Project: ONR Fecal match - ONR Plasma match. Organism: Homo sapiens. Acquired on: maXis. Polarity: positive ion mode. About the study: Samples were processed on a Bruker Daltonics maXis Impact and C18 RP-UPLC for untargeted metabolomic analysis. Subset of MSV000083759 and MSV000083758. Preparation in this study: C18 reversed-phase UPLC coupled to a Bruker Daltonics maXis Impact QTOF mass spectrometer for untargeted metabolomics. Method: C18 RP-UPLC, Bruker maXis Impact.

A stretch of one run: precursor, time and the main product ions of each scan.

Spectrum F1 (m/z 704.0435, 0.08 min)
644.0073,100%
645.0093,21%
602.0199,7%
603.0253,4%

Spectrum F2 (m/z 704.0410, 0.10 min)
644.0109,100%
602.0278,12%
645.0136,12%
226.9527,5%
646.0213,4%

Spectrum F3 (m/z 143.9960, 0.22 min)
84.0801,100%
84.0452,27%

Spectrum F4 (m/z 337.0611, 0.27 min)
337.0611,100%
204.0233,69%
279.0562,58%
132.0028,52%
146.0183,37%
175.0450,30%
203.0764,30%
178.0075,23%
233.0498,23%
261.0447,16%
138.0519,15%
235.0667,9%
160.0335,8%
189.0605,8%
280.0592,8%
221.0511,7%
182.0425,7%
217.0556,6%
247.0668,6%
164.0284,5%
221.0886,5%
203.0425,5%

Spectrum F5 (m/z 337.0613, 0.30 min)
337.0620,100%
204.0238,75%
279.0558,61%
146.0175,41%
132.0018,40%
203.0759,35%
178.0078,28%
233.0500,25%
175.0442,24%
138.0526,13%
231.0569,13%
261.0471,12%
289.0612,10%
317.0523,10%
221.0879,8%
217.0561,8%
182.0428,7%
169.0369,6%
205.0284,6%
235.0669,6%
189.0582,6%
221.0493,6%

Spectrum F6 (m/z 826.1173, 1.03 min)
622.0297,100%
188.0703,32%
205.0948,15%
623.0330,14%
249.0604,5%
189.0756,4%
206.1019,3%
624.0408,3%
539.9954,2%
250.0628,2%
644.0104,1%

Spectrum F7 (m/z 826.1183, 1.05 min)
622.0285,100%
188.0702,42%
205.0968,17%
623.0302,16%
189.0727,5%
249.0592,4%
624.0361,4%
540.0012,2%
206.1003,2%
135.0034,2%
144.0796,1%
477.9949,1%
159.0932,1%

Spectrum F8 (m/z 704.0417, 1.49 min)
644.0107,100%
602.0237,14%
645.0083,9%

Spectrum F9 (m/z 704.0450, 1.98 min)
644.0074,100%
644.9962,11%
602.0232,11%
84.9594,7%

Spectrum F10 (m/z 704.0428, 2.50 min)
644.0109,100%
645.0154,19%
646.0156,5%

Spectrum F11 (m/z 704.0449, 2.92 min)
644.0104,100%
645.0107,16%
135.0027,5%

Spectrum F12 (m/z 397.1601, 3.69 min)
397.1592,100%
361.1826,6%
362.1859,2%

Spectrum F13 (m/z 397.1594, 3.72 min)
397.1599,100%
361.1846,6%
363.1750,1%

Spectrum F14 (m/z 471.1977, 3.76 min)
471.1966,100%
435.2200,10%
156.0762,6%
254.1007,2%
259.1182,1%
318.0613,1%
93.0555,1%
353.0995,1%
436.2218,1%
311.0843,1%

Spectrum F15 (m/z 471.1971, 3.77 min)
471.1962,100%
435.2217,12%
156.0760,5%
353.0902,5%
156.0090,3%
468.2664,3%

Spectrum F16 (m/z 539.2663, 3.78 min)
539.2669,100%
481.2594,14%
482.2642,5%
135.0040,3%
483.2687,2%

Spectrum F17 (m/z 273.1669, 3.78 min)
273.1660,100%
271.1497,20%
128.9869,5%

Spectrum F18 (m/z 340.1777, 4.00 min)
340.1750,100%
269.9619,80%

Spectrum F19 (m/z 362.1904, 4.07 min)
362.1907,100%
133.0900,38%
338.0078,36%

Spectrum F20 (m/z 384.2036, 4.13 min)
384.2031,100%
89.0584,14%
219.1458,8%
120.0425,7%

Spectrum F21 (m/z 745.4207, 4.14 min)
745.4205,100%

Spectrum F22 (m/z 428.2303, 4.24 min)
428.2287,100%
425.7244,4%
177.1097,3%
425.2218,3%
277.0904,3%
262.1790,3%
233.0791,3%
303.1083,3%

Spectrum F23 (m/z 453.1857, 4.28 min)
450.2425,100%
450.7437,59%
451.2447,18%
453.1880,11%
304.1923,2%
436.2688,2%
434.2489,2%
418.2137,2%

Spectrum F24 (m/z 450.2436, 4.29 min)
450.2430,100%
447.2311,3%
89.0624,3%
447.7384,2%
177.1122,2%
359.2482,2%
133.0854,1%
448.2703,1%
277.0905,1%

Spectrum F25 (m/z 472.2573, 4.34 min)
472.2558,100%
469.2484,5%
133.0839,3%
89.0572,3%
277.0942,3%
233.0718,2%

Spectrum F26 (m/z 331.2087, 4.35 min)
331.2090,100%
241.0979,19%
329.1923,15%
283.1081,9%
226.0761,8%
242.1042,7%
268.0969,5%
205.0960,4%
188.0713,4%
227.0890,4%
227.1177,4%
213.1011,4%
240.0896,4%
255.1102,3%

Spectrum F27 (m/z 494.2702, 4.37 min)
494.2697,100%
491.1618,6%
492.1597,3%
491.7663,3%
89.0589,2%
492.2912,2%
332.2213,1%
491.2539,1%
133.0864,1%
492.7622,1%
131.0696,1%
166.0895,1%
492.2504,1%
479.2803,1%
285.1216,1%
144.0775,1%
347.1393,1%
243.1107,1%

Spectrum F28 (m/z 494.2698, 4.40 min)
491.1579,100%
494.2685,65%
492.1687,24%
492.2971,8%
455.1840,5%
332.2194,5%
453.1846,5%
456.1853,4%
177.1144,3%

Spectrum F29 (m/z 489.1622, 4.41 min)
489.1624,100%
453.1876,11%
455.1891,4%
454.1912,3%
355.0487,3%
486.7444,2%
133.0834,2%
385.0420,2%
333.0580,2%
103.0398,1%
351.1229,1%

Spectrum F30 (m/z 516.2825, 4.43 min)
516.2822,100%
333.0624,3%
513.7693,3%
513.2762,3%
177.1117,1%
144.0743,1%
349.0826,1%
166.0878,1%
391.1938,1%

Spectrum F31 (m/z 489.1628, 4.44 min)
489.1628,100%
453.1889,8%
454.1899,4%
349.0871,3%

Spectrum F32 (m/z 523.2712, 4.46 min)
523.2717,100%
494.2674,11%
177.1097,8%
133.0847,7%
144.0761,6%
89.0593,5%
173.0786,4%
494.7702,3%
181.0680,3%

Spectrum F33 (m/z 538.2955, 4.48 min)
538.2968,100%
535.2881,4%
363.2519,2%
133.0871,2%
364.2462,2%
522.3149,2%
331.8013,2%

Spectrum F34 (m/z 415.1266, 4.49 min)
415.1255,100%
379.1515,6%
381.1466,3%
246.0437,2%
380.1490,2%

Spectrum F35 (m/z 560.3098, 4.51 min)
560.3088,100%
557.2952,2%
89.0593,2%
133.0830,2%
387.2149,2%
558.2999,1%
144.0771,1%
557.8016,1%
87.0433,1%
388.2161,1%

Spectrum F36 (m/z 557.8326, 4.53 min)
133.0858,100%
170.1139,84%
177.1007,81%

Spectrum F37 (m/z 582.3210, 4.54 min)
582.3218,100%
579.3105,2%
133.0852,2%
580.3159,1%
166.0894,1%
177.1108,1%
579.8203,1%
580.8169,1%

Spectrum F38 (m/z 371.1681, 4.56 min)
371.1689,100%
279.4799,6%
280.4748,6%
270.4695,5%
276.4803,5%
134.9990,5%

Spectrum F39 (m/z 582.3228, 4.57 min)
582.3207,100%
133.0850,11%
89.0590,6%
155.0996,4%
579.3177,4%
166.0886,3%
262.9232,3%

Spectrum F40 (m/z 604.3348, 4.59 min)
604.3342,100%
89.0584,3%
177.1094,2%
134.9999,2%

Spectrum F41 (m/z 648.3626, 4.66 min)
648.3608,100%
177.1107,3%
470.2897,3%

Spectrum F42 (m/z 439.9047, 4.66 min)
274.2168,100%
438.2843,88%
275.2189,13%
246.2204,6%
247.1268,6%
133.0917,5%
276.2271,5%
89.0583,4%
293.2267,4%
437.2267,4%
93.0100,3%

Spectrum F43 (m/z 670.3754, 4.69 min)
670.3741,100%
622.0332,25%
623.0339,6%
205.0977,6%
667.3495,5%
649.2465,5%

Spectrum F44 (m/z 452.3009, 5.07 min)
452.3019,100%
288.2323,41%
289.2290,12%
450.2934,7%
306.2419,7%
142.9361,5%

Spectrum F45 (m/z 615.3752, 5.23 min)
385.3111,100%
386.3120,23%
367.2991,20%
403.3172,15%
349.2879,13%
213.1602,11%
142.9388,9%
368.3067,8%
129.0895,7%
159.1108,7%
135.1160,7%
253.1930,6%
229.1977,6%
568.2182,5%

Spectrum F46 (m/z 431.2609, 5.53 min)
431.2631,100%
339.2669,12%
119.0841,6%
187.1381,5%
414.3018,5%
201.1636,5%
260.2429,4%
322.2634,4%
227.1788,4%

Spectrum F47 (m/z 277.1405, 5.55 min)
201.0457,100%
219.0560,39%
202.0502,16%
173.0498,9%
171.0360,6%
277.1375,5%
220.0609,4%
154.0803,3%
123.0035,3%
77.0363,2%

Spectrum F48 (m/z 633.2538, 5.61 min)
299.1384,100%
633.2577,53%
300.1434,23%
454.2606,19%
472.2735,15%
552.2354,14%
429.1643,13%
427.1501,13%
301.1184,10%
570.2458,10%
596.1937,10%
327.1337,9%
553.2335,9%
286.1314,7%
255.1120,7%
490.2862,7%
285.1247,6%
602.2154,6%
287.1363,5%
315.1311,5%
283.1077,5%
302.1212,5%

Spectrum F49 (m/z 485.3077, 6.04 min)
485.3052,100%
483.2935,10%
302.1660,5%

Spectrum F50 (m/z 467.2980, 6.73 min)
467.2994,100%
465.2816,16%
373.2248,8%
136.9196,5%

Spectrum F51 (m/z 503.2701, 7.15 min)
467.3000,100%
468.2938,22%
503.2755,13%
289.1762,13%

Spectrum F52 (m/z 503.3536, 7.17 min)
503.3556,100%
467.2995,22%
468.3024,11%
331.2159,2%

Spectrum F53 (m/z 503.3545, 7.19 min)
503.3552,100%
467.3017,9%
468.3027,3%
501.3175,2%

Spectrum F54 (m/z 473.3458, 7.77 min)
473.3444,100%
343.2217,6%
80.9506,4%

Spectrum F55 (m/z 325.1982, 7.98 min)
186.2193,100%
187.2283,23%

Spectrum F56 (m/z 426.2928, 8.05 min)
311.2950,100%
365.1931,66%
426.2898,66%
281.1347,34%
366.1956,11%
337.2067,10%
383.2002,8%
80.9463,8%
123.0412,7%

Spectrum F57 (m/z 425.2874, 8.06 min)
425.2874,100%
355.2148,9%
281.1368,8%
365.1919,7%
357.2304,5%
311.2981,4%
366.1939,4%
339.2209,4%
80.9485,4%
95.0887,4%

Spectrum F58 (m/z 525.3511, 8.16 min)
525.3513,100%
522.5925,18%
523.5928,10%
450.2877,5%
449.2870,5%
522.3176,4%

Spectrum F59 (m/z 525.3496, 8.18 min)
525.3503,100%
522.5978,15%
449.2864,12%
375.1707,9%
450.2891,7%
523.5975,6%
361.2311,5%
486.2650,4%
431.2343,3%
109.0979,3%

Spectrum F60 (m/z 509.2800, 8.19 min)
509.2795,100%
339.2497,19%
507.3663,13%
453.2163,10%
340.2519,6%
454.2177,5%
227.1013,2%
